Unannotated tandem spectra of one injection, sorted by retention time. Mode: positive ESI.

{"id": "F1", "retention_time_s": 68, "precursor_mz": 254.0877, "masses": [194.0605, 190.0658, 172.0540, 163.0144, 155.0393, 149.0357, 144.0582, 136.0588, 135.0559, 133.0598, 129.0437, 122.0404, 121.0392, 117.0411, 105.0146, 93.0393, 91.0257, 77.0070], "heights": [9, 3, 18, 2, 3, 18, 8, 3, 2, 3, 10, 5, 100, 8, 3, 3, 17, 4]}

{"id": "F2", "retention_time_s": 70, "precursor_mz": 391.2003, "masses": [373.1885, 355.1765, 337.1663, 309.1671, 308.1575, 307.1515, 248.1327, 242.0875, 231.1253, 230.1219, 229.1375, 216.1051, 212.1107, 194.0991, 184.0772, 170.0978, 164.0838, 116.0438], "heights": [7, 25, 4, 7, 6, 22, 8, 7, 11, 100, 4, 5, 15, 5, 3, 3, 6, 10]}

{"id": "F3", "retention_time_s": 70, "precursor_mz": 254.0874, "masses": [194.0578, 190.0678, 173.0395, 172.0542, 168.9943, 149.0367, 148.0518, 144.0573, 140.9985, 135.0557, 129.0460, 122.9852, 122.0418, 121.0389, 105.0103, 91.0253, 84.9288, 77.0058], "heights": [3, 3, 3, 7, 3, 22, 7, 3, 3, 3, 3, 3, 11, 100, 3, 14, 4, 4]}

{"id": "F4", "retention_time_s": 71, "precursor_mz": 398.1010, "masses": [353.0945, 352.0930, 236.0735, 222.0598, 219.0678, 218.0635, 190.0669, 177.0543, 176.0504, 173.0567, 172.0541, 158.0361, 144.0569, 131.0414, 130.0404, 120.0559, 119.0470, 110.0413], "heights": [5, 68, 5, 11, 9, 74, 7, 14, 90, 5, 37, 10, 16, 17, 100, 9, 6, 3]}

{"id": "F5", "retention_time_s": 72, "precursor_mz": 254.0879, "masses": [177.0236, 172.0576, 164.0469, 161.0280, 159.0137, 149.0364, 148.0538, 143.0144, 142.0004, 141.0007, 125.0026, 122.9892, 122.0423, 121.0389, 114.9818, 91.0245, 84.9300, 70.0319], "heights": [5, 6, 4, 8, 5, 14, 6, 6, 5, 14, 8, 10, 7, 100, 6, 12, 18, 5]}

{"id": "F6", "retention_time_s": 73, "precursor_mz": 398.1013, "masses": [353.0956, 352.0924, 236.0782, 222.0594, 219.0683, 218.0640, 190.0658, 177.0534, 176.0504, 173.0524, 172.0547, 158.0394, 144.0569, 132.0559, 131.0419, 130.0403, 119.0472, 103.0269], "heights": [5, 42, 7, 7, 6, 51, 4, 8, 63, 4, 28, 4, 7, 7, 10, 100, 7, 7]}

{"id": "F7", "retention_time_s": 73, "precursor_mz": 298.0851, "masses": [263.1010, 245.0903, 233.0177, 227.0793, 223.0314, 208.0941, 205.0216, 187.0078, 182.0264, 179.0392, 177.0246, 161.0274, 143.0146, 140.9993, 137.0403, 136.0373, 132.9913, 84.9282], "heights": [11, 13, 9, 5, 10, 6, 7, 6, 5, 7, 6, 6, 7, 15, 12, 100, 5, 16]}

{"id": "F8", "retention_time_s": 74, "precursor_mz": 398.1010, "masses": [353.0967, 352.0928, 269.0930, 236.0760, 222.0600, 219.0681, 218.0634, 190.0659, 177.0540, 176.0500, 172.0549, 158.0367, 148.0493, 144.0578, 131.0435, 130.0404, 120.0550, 119.0464], "heights": [5, 45, 4, 9, 9, 14, 67, 8, 11, 61, 37, 4, 4, 8, 7, 100, 4, 6]}

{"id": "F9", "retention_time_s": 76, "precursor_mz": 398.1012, "masses": [353.0963, 352.0929, 236.0756, 222.0587, 219.0672, 218.0643, 190.0642, 176.0500, 173.0553, 172.0550, 148.0534, 144.0575, 132.0564, 131.0440, 130.0408, 120.0550, 119.0467, 103.0269], "heights": [6, 41, 5, 9, 9, 62, 5, 64, 4, 32, 4, 10, 5, 10, 100, 5, 5, 6]}

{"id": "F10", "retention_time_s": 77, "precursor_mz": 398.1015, "masses": [353.0955, 352.0920, 334.0853, 236.0744, 222.0596, 219.0681, 218.0638, 190.0648, 177.0527, 176.0502, 173.0572, 172.0542, 158.0408, 145.0403, 144.0576, 131.0430, 130.0400, 103.0286], "heights": [8, 49, 5, 7, 9, 10, 65, 5, 12, 71, 7, 41, 5, 5, 11, 12, 100, 5]}

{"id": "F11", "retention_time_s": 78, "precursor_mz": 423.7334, "masses": [423.7318, 366.2017, 352.2295, 352.1994, 351.2305, 337.6864, 323.6876, 273.1052, 270.1310, 262.0393, 241.1004, 240.1551, 218.1265, 195.1114, 173.0706, 155.0600, 116.0442, 70.0335], "heights": [100, 24, 15, 15, 45, 45, 17, 14, 38, 21, 19, 21, 15, 16, 61, 23, 97, 29]}

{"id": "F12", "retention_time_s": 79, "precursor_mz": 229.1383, "masses": [215.0007, 177.0215, 171.0123, 161.0245, 159.0099, 140.9995, 132.0785, 123.0180, 122.9857, 121.0046, 116.0442, 87.0697, 86.0669, 84.0514, 72.0493, 71.0370, 70.0334], "heights": [2, 2, 3, 2, 2, 7, 2, 2, 3, 2, 100, 2, 37, 3, 50, 2, 39]}

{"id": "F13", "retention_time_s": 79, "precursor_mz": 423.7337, "masses": [423.7328, 366.6989, 366.2001, 352.2313, 352.2003, 351.2288, 337.6874, 323.6890, 275.1564, 270.1311, 266.1569, 240.1554, 209.1097, 195.1127, 173.0716, 155.0582, 116.0448, 70.0329], "heights": [100, 12, 35, 15, 10, 40, 38, 35, 10, 50, 18, 21, 10, 15, 60, 15, 55, 28]}

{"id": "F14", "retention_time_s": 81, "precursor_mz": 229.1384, "masses": [161.9359, 148.9207, 141.0004, 138.0305, 130.9792, 124.9999, 118.9181, 116.0446, 114.9800, 110.0410, 105.0467, 86.0665, 84.9298, 72.0497, 70.0333], "heights": [4, 4, 4, 3, 5, 4, 3, 100, 3, 3, 3, 61, 6, 39, 49]}

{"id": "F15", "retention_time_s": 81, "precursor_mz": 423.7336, "masses": [423.7331, 414.7283, 366.6987, 366.1996, 352.2327, 351.2286, 338.1868, 337.6891, 323.6882, 271.1351, 270.1307, 266.1566, 240.1559, 173.0722, 155.0595, 116.0440, 84.0522, 70.0330], "heights": [100, 12, 11, 38, 10, 48, 15, 26, 14, 11, 47, 12, 17, 61, 26, 56, 10, 30]}

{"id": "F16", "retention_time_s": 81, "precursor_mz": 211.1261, "masses": [211.1254, 193.1147, 181.0753, 165.1164, 152.1056, 151.1002, 137.0787, 136.0750, 122.0578, 84.9300], "heights": [7, 14, 2, 5, 5, 100, 3, 26, 2, 3]}

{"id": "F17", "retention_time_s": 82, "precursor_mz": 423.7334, "masses": [423.7328, 414.7265, 366.1979, 352.1978, 351.2310, 338.1919, 337.6867, 323.6914, 271.1332, 270.1327, 266.1590, 240.1535, 209.0751, 195.1096, 173.0713, 155.0593, 116.0446, 70.0333], "heights": [100, 9, 28, 11, 35, 12, 26, 26, 13, 55, 11, 11, 9, 9, 81, 14, 65, 35]}

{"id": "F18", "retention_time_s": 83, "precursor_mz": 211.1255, "masses": [211.1263, 193.1145, 165.1188, 154.0520, 153.0301, 152.1020, 151.1004, 148.9912, 136.0757, 135.0619, 123.0641, 122.0566, 106.0006, 102.9409, 84.9290], "heights": [8, 8, 9, 5, 6, 8, 100, 4, 33, 6, 10, 4, 5, 5, 11]}

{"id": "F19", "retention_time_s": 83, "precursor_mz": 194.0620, "masses": [194.0618, 177.0541, 176.0498, 152.0480, 148.0526, 148.0182, 147.0452, 136.0158, 135.0210, 124.0504, 120.0547, 107.0211, 103.0262], "heights": [28, 4, 100, 7, 23, 25, 4, 3, 5, 3, 7, 9, 5]}

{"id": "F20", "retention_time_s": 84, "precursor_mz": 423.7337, "masses": [423.7340, 366.7052, 366.1979, 352.1964, 351.2310, 338.1915, 337.6871, 323.6898, 270.1316, 266.1548, 240.1532, 195.1131, 173.0719, 155.0592, 127.0621, 126.0672, 116.0444, 70.0335], "heights": [100, 12, 25, 15, 32, 13, 26, 29, 55, 12, 26, 20, 47, 22, 9, 9, 36, 31]}

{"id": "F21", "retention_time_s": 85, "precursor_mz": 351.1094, "masses": [277.0679, 274.0803, 273.0734, 245.0790, 231.0584, 229.0791, 205.0491, 204.0486, 202.0322, 176.0527, 174.0558, 164.0486, 160.0546, 151.0370, 150.0332, 147.0064, 146.0025, 110.0343], "heights": [12, 9, 100, 9, 6, 25, 10, 61, 6, 6, 6, 6, 6, 6, 33, 7, 17, 9]}

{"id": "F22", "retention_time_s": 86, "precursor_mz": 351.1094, "masses": [278.0809, 277.0678, 275.0806, 274.0817, 273.0739, 245.0772, 233.0773, 231.0881, 230.0786, 229.0811, 204.0470, 202.0311, 150.0335, 146.0005, 130.9766, 130.0449, 110.0361, 82.0350], "heights": [6, 12, 5, 6, 100, 9, 10, 5, 6, 10, 53, 13, 41, 10, 6, 7, 10, 5]}

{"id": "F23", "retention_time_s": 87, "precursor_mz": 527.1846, "masses": [527.1869, 365.1252, 348.0978, 347.1136, 330.0875, 292.1062, 274.0935, 256.0814, 247.0933, 230.0655, 229.0794, 228.0497, 202.0668, 197.0636, 188.0512, 184.0567, 156.0587, 144.0574], "heights": [30, 100, 61, 66, 46, 41, 98, 62, 76, 93, 61, 83, 28, 24, 49, 40, 53, 45]}

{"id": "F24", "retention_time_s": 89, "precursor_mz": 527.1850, "masses": [527.1843, 365.1253, 348.1007, 347.1140, 330.0891, 292.1057, 274.0940, 256.0825, 247.0927, 230.0646, 229.0813, 228.0491, 214.0688, 188.0510, 184.0560, 168.0582, 156.0581, 144.0571], "heights": [22, 93, 34, 58, 49, 46, 77, 71, 66, 100, 50, 56, 23, 47, 22, 21, 46, 25]}

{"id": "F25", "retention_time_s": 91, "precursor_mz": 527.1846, "masses": [365.1256, 348.1006, 347.1128, 330.0883, 292.1050, 274.0933, 256.0824, 247.0924, 230.0649, 229.0805, 228.0494, 214.0687, 188.0519, 184.0559, 170.0381, 156.0576, 144.0576, 130.0396], "heights": [90, 51, 56, 53, 43, 81, 70, 62, 100, 53, 53, 25, 50, 25, 24, 46, 34, 29]}

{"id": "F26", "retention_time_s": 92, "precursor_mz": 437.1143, "masses": [391.1099, 337.1914, 303.1197, 276.0580, 267.0206, 190.0674, 189.0535, 188.0512, 171.0422, 160.0129, 158.0611, 147.0389, 146.0371, 145.0551, 144.0569, 132.0557, 130.0603, 118.0394], "heights": [9, 9, 5, 13, 6, 6, 19, 100, 5, 5, 18, 7, 45, 5, 27, 9, 5, 9]}

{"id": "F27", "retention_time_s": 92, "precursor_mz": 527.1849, "masses": [527.1873, 365.1246, 348.0999, 347.1135, 330.0876, 292.1051, 274.0947, 256.0828, 247.0921, 230.0658, 229.0811, 228.0493, 214.0696, 202.0670, 188.0511, 184.0553, 156.0588, 144.0576], "heights": [28, 94, 40, 60, 56, 37, 73, 53, 73, 100, 59, 50, 23, 22, 53, 31, 70, 37]}

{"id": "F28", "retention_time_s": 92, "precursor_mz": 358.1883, "masses": [337.1989, 260.1830, 245.0997, 242.1702, 200.1127, 184.0764, 182.0605, 166.0661, 147.0901, 131.0640, 130.0614, 129.0779, 116.0078, 101.0802, 98.9801, 97.9956, 86.0669, 84.0505], "heights": [8, 40, 9, 15, 16, 85, 15, 59, 100, 14, 94, 45, 12, 8, 12, 11, 49, 42]}

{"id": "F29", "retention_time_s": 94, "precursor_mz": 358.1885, "masses": [296.0893, 260.1819, 200.1102, 184.0770, 182.0617, 172.9977, 166.0643, 147.0894, 130.0611, 129.0775, 116.0070, 98.9790, 97.9960, 86.0666, 85.0014, 84.0502, 72.0491, 69.0396], "heights": [9, 53, 7, 78, 7, 5, 29, 75, 100, 36, 11, 9, 15, 37, 5, 28, 5, 6]}

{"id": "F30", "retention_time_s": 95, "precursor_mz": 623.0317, "masses": [623.0324, 558.0151, 541.0051, 540.0042, 477.9881, 475.9905, 457.9753, 455.9827, 415.9683, 413.9725, 393.9638, 351.9506, 331.9450, 311.9362, 290.9129, 289.9304, 287.9366, 269.9216], "heights": [100, 25, 7, 79, 34, 17, 4, 13, 11, 11, 15, 6, 8, 3, 4, 7, 4, 3]}

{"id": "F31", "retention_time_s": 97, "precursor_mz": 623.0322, "masses": [623.0312, 558.0140, 541.0074, 540.0035, 477.9850, 475.9904, 457.9813, 455.9813, 415.9653, 413.9717, 393.9633, 353.9488, 351.9510, 331.9436, 311.9365, 290.9142, 289.9319], "heights": [97, 28, 11, 100, 29, 20, 6, 18, 12, 12, 21, 4, 7, 13, 4, 5, 6]}

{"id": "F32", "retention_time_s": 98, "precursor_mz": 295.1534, "masses": [231.1055, 230.1002, 212.0874, 191.0130, 189.0563, 176.9854, 170.0734, 163.0166, 160.0730, 137.0565, 136.0521, 120.0554, 119.0225, 112.9625, 103.0271, 91.0246, 86.0660, 84.0129], "heights": [10, 18, 11, 9, 12, 6, 6, 9, 5, 5, 100, 22, 24, 5, 9, 16, 7, 7]}

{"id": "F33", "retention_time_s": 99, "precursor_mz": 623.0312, "masses": [623.0327, 558.0147, 541.0041, 540.0043, 477.9855, 475.9897, 457.9785, 455.9810, 415.9656, 413.9729, 393.9622, 353.9443, 352.9366, 351.9523, 331.9436, 329.9471, 289.9310, 274.9175], "heights": [100, 29, 11, 91, 32, 23, 6, 18, 13, 9, 21, 5, 4, 7, 12, 4, 6, 5]}

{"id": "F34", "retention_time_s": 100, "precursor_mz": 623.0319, "masses": [623.0328, 558.0130, 541.0044, 540.0037, 477.9835, 475.9894, 457.9779, 455.9824, 415.9673, 413.9702, 393.9618, 353.9441, 352.9347, 351.9497, 331.9444, 329.9492, 289.9300], "heights": [100, 25, 9, 81, 34, 17, 6, 15, 11, 14, 19, 5, 4, 6, 12, 4, 5]}

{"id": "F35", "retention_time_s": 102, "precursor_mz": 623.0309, "masses": [623.0315, 558.0134, 541.0060, 540.0034, 477.9857, 475.9905, 457.9819, 455.9807, 415.9668, 413.9695, 395.9552, 393.9620, 351.9511, 333.9384, 331.9425, 291.9282, 290.9141, 289.9305], "heights": [100, 27, 9, 85, 31, 20, 6, 17, 11, 13, 4, 16, 6, 5, 10, 5, 4, 8]}

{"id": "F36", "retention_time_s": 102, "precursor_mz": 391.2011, "masses": [355.1769, 338.1688, 337.1652, 308.1600, 307.1533, 248.1323, 231.1266, 230.1227, 229.1393, 213.1162, 212.1086, 210.0949, 194.0980, 170.0968, 170.0611, 164.0856, 116.0457, 86.0648], "heights": [33, 5, 7, 7, 38, 5, 13, 100, 8, 5, 19, 4, 4, 6, 6, 11, 9, 4]}

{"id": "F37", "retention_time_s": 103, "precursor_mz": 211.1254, "masses": [211.1237, 194.1180, 193.1140, 165.1206, 155.0401, 152.1040, 151.1006, 137.0796, 136.0749, 122.0579, 109.0473, 84.9302], "heights": [8, 2, 17, 7, 3, 4, 100, 3, 28, 4, 3, 3]}

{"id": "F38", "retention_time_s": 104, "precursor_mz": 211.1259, "masses": [211.1272, 194.1173, 193.1146, 168.0682, 165.1164, 152.1030, 151.1003, 137.0779, 136.0750, 122.0587, 109.0508, 108.0404, 84.9293], "heights": [3, 3, 20, 2, 7, 11, 100, 4, 39, 4, 5, 2, 3]}

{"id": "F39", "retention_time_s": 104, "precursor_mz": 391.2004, "masses": [373.1928, 356.1826, 355.1774, 337.1640, 308.1554, 307.1541, 242.0845, 231.1236, 230.1223, 229.1373, 212.1111, 194.0997, 184.0779, 170.0592, 164.0852, 128.0829, 116.0445, 86.0651], "heights": [9, 6, 40, 5, 9, 36, 7, 15, 100, 6, 30, 6, 7, 7, 14, 5, 12, 6]}

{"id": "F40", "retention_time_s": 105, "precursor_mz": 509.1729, "masses": [347.1131, 329.1010, 311.0913, 283.0915, 275.0950, 274.0944, 257.0858, 256.0817, 238.0738, 228.0844, 215.0672, 214.0693, 210.0732, 197.0616, 196.0564, 170.0388, 168.0582, 130.0397], "heights": [17, 20, 7, 6, 8, 49, 13, 100, 7, 7, 9, 41, 16, 8, 6, 47, 7, 7]}

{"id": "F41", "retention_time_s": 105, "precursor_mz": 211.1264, "masses": [211.1258, 193.1139, 165.1172, 152.1051, 151.1003, 136.0750, 122.0569, 109.0482, 84.9295], "heights": [5, 13, 5, 4, 100, 24, 3, 4, 3]}

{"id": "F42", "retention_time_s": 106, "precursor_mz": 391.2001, "masses": [356.1812, 355.1773, 309.1646, 308.1614, 307.1526, 248.1311, 242.0863, 231.1255, 230.1231, 212.1115, 194.1010, 184.0742, 165.0887, 164.0859, 156.0441, 116.0440, 97.0003, 86.0672], "heights": [6, 33, 4, 6, 36, 4, 8, 8, 100, 10, 5, 5, 3, 17, 3, 4, 4, 4]}

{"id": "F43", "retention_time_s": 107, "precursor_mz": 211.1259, "masses": [211.1248, 193.1136, 176.9603, 165.1195, 152.1027, 151.1001, 150.0565, 137.0787, 136.0747, 122.0586, 109.0501, 84.9310, 70.0343], "heights": [6, 13, 2, 6, 6, 100, 2, 5, 31, 4, 5, 3, 2]}

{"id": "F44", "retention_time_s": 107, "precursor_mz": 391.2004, "masses": [373.1881, 356.1802, 355.1789, 337.1705, 308.1565, 307.1526, 248.1357, 242.0891, 231.1276, 230.1217, 229.1406, 212.1104, 194.0990, 184.0762, 164.0859, 128.0809, 116.0434, 110.0448], "heights": [9, 6, 27, 5, 8, 31, 7, 4, 6, 100, 6, 15, 7, 4, 19, 4, 12, 4]}

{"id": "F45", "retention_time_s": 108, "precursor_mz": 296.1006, "masses": [251.0988, 250.0901, 218.0644, 204.0829, 177.0554, 176.0500, 172.0541, 158.0412, 144.0577, 136.0522, 132.0517, 131.0418, 130.0401, 120.0564, 119.0466, 109.0413, 103.0267, 102.0289], "heights": [3, 20, 13, 5, 3, 24, 8, 2, 6, 2, 4, 10, 100, 5, 11, 2, 9, 2]}

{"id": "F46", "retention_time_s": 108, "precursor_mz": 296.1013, "masses": [251.0984, 250.0920, 218.0634, 204.0874, 176.0492, 172.0532, 158.0370, 144.0579, 132.0535, 131.0444, 131.0225, 130.9765, 130.0401, 128.0258, 120.0543, 119.0465, 103.0284, 102.0261], "heights": [3, 25, 11, 4, 25, 6, 4, 7, 3, 11, 4, 2, 100, 3, 11, 8, 8, 3]}

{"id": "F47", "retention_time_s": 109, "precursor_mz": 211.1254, "masses": [211.1284, 194.1137, 193.1124, 176.9583, 165.1136, 153.0460, 152.1044, 151.1002, 150.0540, 137.0792, 136.0750, 128.9625, 121.0388, 109.0490, 105.0425, 86.0666, 84.9301, 70.0327], "heights": [6, 3, 7, 3, 4, 5, 11, 100, 4, 3, 32, 4, 3, 7, 3, 4, 10, 3]}

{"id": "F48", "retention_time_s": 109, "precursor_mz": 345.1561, "masses": [270.1842, 267.1172, 211.1365, 203.0920, 202.0899, 170.0601, 156.0788, 144.0585, 142.0620, 129.0794, 129.0500, 128.0456, 124.0511, 116.0452, 102.0264, 98.0324, 97.0541, 72.0472], "heights": [5, 6, 4, 9, 100, 17, 57, 6, 13, 5, 7, 31, 7, 4, 7, 8, 4, 5]}

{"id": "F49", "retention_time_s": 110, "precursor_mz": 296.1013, "masses": [251.0929, 250.0922, 218.0640, 204.0832, 176.0501, 172.0537, 146.0370, 144.0580, 131.0441, 130.9783, 130.0407, 121.0392, 120.0544, 119.0468, 103.0275, 102.0269, 84.0154, 80.0275], "heights": [5, 17, 11, 5, 25, 9, 2, 9, 6, 3, 100, 2, 9, 7, 8, 5, 3, 2]}

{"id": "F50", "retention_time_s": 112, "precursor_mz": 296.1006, "masses": [250.0916, 218.0647, 195.0947, 190.0351, 177.0551, 176.0500, 158.0388, 144.0570, 131.0433, 130.0400, 121.0408, 120.0544, 119.0501, 118.0393, 107.0195, 103.0255, 102.0288, 91.0247], "heights": [19, 11, 2, 2, 3, 28, 3, 3, 14, 100, 3, 6, 4, 2, 4, 5, 5, 2]}

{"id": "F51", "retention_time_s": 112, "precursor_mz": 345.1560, "masses": [267.1186, 262.9812, 235.0790, 203.0912, 202.0884, 185.0801, 184.0765, 170.0604, 157.0828, 156.0799, 142.0614, 137.0349, 128.0452, 110.0446, 102.0589, 102.0275, 82.0313, 70.0345], "heights": [3, 3, 3, 10, 100, 3, 3, 18, 3, 57, 9, 3, 29, 2, 3, 7, 3, 3]}

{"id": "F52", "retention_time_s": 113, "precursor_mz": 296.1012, "masses": [250.0910, 218.0659, 204.0861, 176.0497, 172.0579, 158.0384, 144.0587, 136.0279, 131.0441, 131.0244, 130.0408, 130.0051, 121.0609, 120.0539, 119.0461, 103.0268, 102.0277, 77.0096], "heights": [17, 8, 2, 17, 5, 3, 6, 2, 6, 5, 100, 2, 2, 11, 6, 9, 2, 3]}

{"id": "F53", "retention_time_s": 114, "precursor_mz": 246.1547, "masses": [246.1556, 203.0621, 187.0783, 185.0502, 157.0537, 154.0511, 145.0540, 130.0410, 120.0543, 118.0381, 112.9631, 93.0305, 86.0675, 86.0016, 84.9984, 84.9323, 84.0511], "heights": [13, 15, 5, 17, 17, 10, 10, 7, 5, 8, 6, 6, 18, 8, 100, 6, 6]}

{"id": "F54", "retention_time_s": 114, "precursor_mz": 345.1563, "masses": [345.1563, 267.1206, 207.0614, 203.0916, 202.0888, 171.0634, 170.0613, 157.0838, 156.0803, 142.0619, 140.0457, 128.0460, 123.0524, 116.0436, 110.0416, 102.0283, 100.0114, 82.0352], "heights": [4, 6, 4, 14, 100, 4, 20, 5, 80, 10, 4, 33, 4, 6, 4, 14, 4, 4]}

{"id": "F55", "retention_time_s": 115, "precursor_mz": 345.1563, "masses": [285.0399, 282.0739, 280.0552, 267.0532, 202.0895, 179.0363, 170.0600, 157.0832, 156.0794, 142.0624, 128.0455, 124.0510, 110.0416, 102.0301], "heights": [3, 5, 3, 8, 100, 4, 20, 8, 49, 11, 22, 5, 4, 4]}

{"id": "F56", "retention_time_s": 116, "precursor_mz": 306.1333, "masses": [209.0702, 205.0758, 202.0202, 189.0514, 188.0520, 185.0385, 170.0364, 160.0674, 159.0684, 158.0602, 146.0373, 144.0555, 142.9850, 130.0388, 129.0817, 86.0679], "heights": [8, 13, 6, 8, 100, 5, 7, 5, 19, 6, 21, 10, 5, 7, 5, 7]}

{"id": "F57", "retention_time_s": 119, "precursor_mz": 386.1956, "masses": [289.1925, 288.1906, 271.1624, 253.1538, 211.1272, 184.0765, 176.1006, 175.0987, 166.0622, 158.0691, 157.0907, 130.0726, 116.0451, 112.0589, 110.0465, 98.0321, 86.0667, 70.0347], "heights": [6, 100, 13, 6, 3, 19, 7, 51, 7, 16, 3, 5, 4, 6, 4, 3, 16, 3]}

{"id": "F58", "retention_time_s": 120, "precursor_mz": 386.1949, "masses": [386.1940, 289.1970, 288.1903, 271.1599, 253.1500, 229.1389, 185.0820, 184.0771, 176.0980, 175.0990, 166.0647, 158.0708, 156.0912, 130.0713, 129.0778, 116.0445, 86.0675, 70.0323], "heights": [4, 5, 100, 11, 4, 5, 8, 17, 5, 86, 7, 16, 17, 5, 4, 8, 11, 8]}

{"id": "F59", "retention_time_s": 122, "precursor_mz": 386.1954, "masses": [289.1920, 288.1909, 271.1647, 253.1488, 185.0827, 184.0760, 176.1039, 175.0984, 166.0656, 158.0691, 157.0867, 156.0872, 133.0748, 130.0710, 116.0451, 116.0081, 110.0427, 86.0654], "heights": [14, 100, 18, 5, 5, 11, 7, 71, 8, 9, 4, 5, 8, 4, 9, 6, 6, 16]}

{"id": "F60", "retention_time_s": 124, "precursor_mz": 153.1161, "masses": [153.1173, 138.0537, 111.0635, 110.0573, 95.0320, 70.0321], "heights": [38, 6, 12, 100, 34, 6]}

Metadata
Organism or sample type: Cortinarius alboviolaceus
Mass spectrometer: impact HD
Study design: Wild mushroom fruiting bodies collected at a regional mushroom festival were profiled by untargeted LC-MS/MS to catalogue their metabolites. Samples are many different species with no treatment groups; blanks and QC runs are included.
Setting: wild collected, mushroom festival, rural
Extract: methanol
Material: mushroom fruiting body tissue
Title: Mount Pisgah Mushrooms 2019 Samples
Repository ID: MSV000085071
